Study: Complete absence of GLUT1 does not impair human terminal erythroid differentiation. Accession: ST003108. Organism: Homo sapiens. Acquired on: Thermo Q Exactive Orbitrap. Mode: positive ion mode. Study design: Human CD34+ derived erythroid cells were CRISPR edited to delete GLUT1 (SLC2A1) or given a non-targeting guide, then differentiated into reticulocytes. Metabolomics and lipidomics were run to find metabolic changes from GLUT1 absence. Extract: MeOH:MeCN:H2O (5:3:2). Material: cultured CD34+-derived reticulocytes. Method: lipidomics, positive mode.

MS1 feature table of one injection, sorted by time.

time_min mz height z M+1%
2.20 704.4859 5.0e4 - -
2.20 539.4788 3.9e4 - -
2.20 788.5071 2.5e4 - -
2.20 237.2213 2.2e4 - -
2.23 772.5159 1.1e5 - -
2.23 459.2679 6.4e4 - -
2.23 385.2345 5.9e4 - -
2.23 900.5944 4.9e4 1 46
2.23 844.5684 3.4e4 - -
2.23 818.5523 3.2e4 - -
2.23 355.2875 1.9e4 - -
2.25 270.2791 7.8e4 - -
2.25 340.3939 6.8e4 - -
2.25 475.3901 6.3e4 - -
2.25 902.6110 4.8e4 1 63
2.25 872.5640 4.5e4 1 53
2.25 421.3062 3.9e4 - -
2.25 816.5373 3.4e4 - -
2.25 325.3102 2.7e4 - -
2.25 173.0961 2.1e4 - -
2.25 199.1806 2.1e4 - -
2.27 463.3779 1.4e5 - -
2.27 444.3798 1.3e5 - -
2.27 856.5696 9.9e4 1 54
2.27 441.3727 9.1e4 - -
2.27 413.3411 8.2e4 - -
2.27 620.4288 7.2e4 - -
2.27 381.3152 6.7e4 - -
2.27 248.0653 2.5e4 - -
2.27 512.4158 1.8e4 - -
2.29 429.0888 6.1e4 - -
2.29 314.3416 5.9e4 - -
2.29 864.6300 5.0e4 - -
2.29 860.5308 4.8e4 - -
2.29 223.1693 2.7e4 - -
2.29 339.3260 2.4e4 - -
2.31 862.6128 1.2e5 1 46
2.31 298.3468 6.6e4 - -
2.31 774.5267 4.8e4 - -
2.31 846.5849 4.0e4 - -
2.31 904.6259 3.7e4 - -
2.31 744.5171 3.0e4 - -
2.34 404.3517 9.0e4 - -
2.34 848.6084 5.9e4 - -
2.34 377.2686 3.8e4 - -
2.34 274.2739 2.3e4 - -
2.34 477.2812 2.2e4 - -
2.36 341.3049 1.2e5 - -
2.36 459.2853 1.1e5 1 28
2.36 688.4544 9.3e4 - -
2.36 507.2857 7.5e4 - -
2.36 567.3433 6.4e4 - -
2.36 381.1671 5.7e4 - -
2.36 743.5694 4.6e4 - -
2.36 433.2543 4.4e4 - -
2.36 399.2279 4.1e4 - -
2.36 377.2283 4.1e4 - -
2.36 389.2281 3.9e4 - -
2.36 447.2702 3.8e4 - -
2.36 415.2437 3.4e4 - -
2.36 435.2705 3.2e4 - -
2.36 489.2248 3.0e4 - -
2.36 489.2809 2.8e4 - -
2.36 179.1067 2.7e4 - -
2.36 474.2685 2.5e4 - -
2.36 503.2965 2.3e4 - -
2.36 443.2753 1.9e4 - -
2.38 449.3617 1.4e5 - -
2.38 459.3052 5.7e4 - -
2.38 445.2551 2.6e4 - -
2.38 161.0143 2.2e4 - -
2.38 345.2023 2.1e4 - -
2.40 634.4443 5.5e4 - -
2.40 339.2895 3.5e4 - -
2.42 748.5472 1.3e5 - -
2.42 537.4259 1.0e5 - -
2.42 581.5248 5.4e4 - -
2.42 732.5162 3.5e4 - -
2.44 966.6282 1.4e5 1 60
2.44 728.5213 1.1e5 1 46
2.44 786.5269 1.1e5 - -
2.44 746.5313 1.0e5 - -
2.44 884.5997 9.7e4 - -
2.44 888.6307 9.4e4 - -
2.44 843.6561 8.5e4 - -
2.44 311.2943 8.2e4 - -
2.44 762.5596 6.9e4 - -
2.44 730.5365 6.7e4 - -
2.44 828.5725 6.1e4 - -
2.44 981.2780 4.6e4 1 96
2.44 868.6037 4.4e4 - -
2.44 211.1329 4.2e4 - -
2.44 798.5262 4.2e4 - -
2.44 980.2775 4.2e4 - -
2.44 430.2588 4.1e4 - -
2.44 318.1907 4.0e4 - -
2.44 882.5831 3.9e4 - -
2.44 556.4412 3.3e4 - -
2.44 906.2579 2.9e4 - -
2.44 828.5350 2.9e4 - -
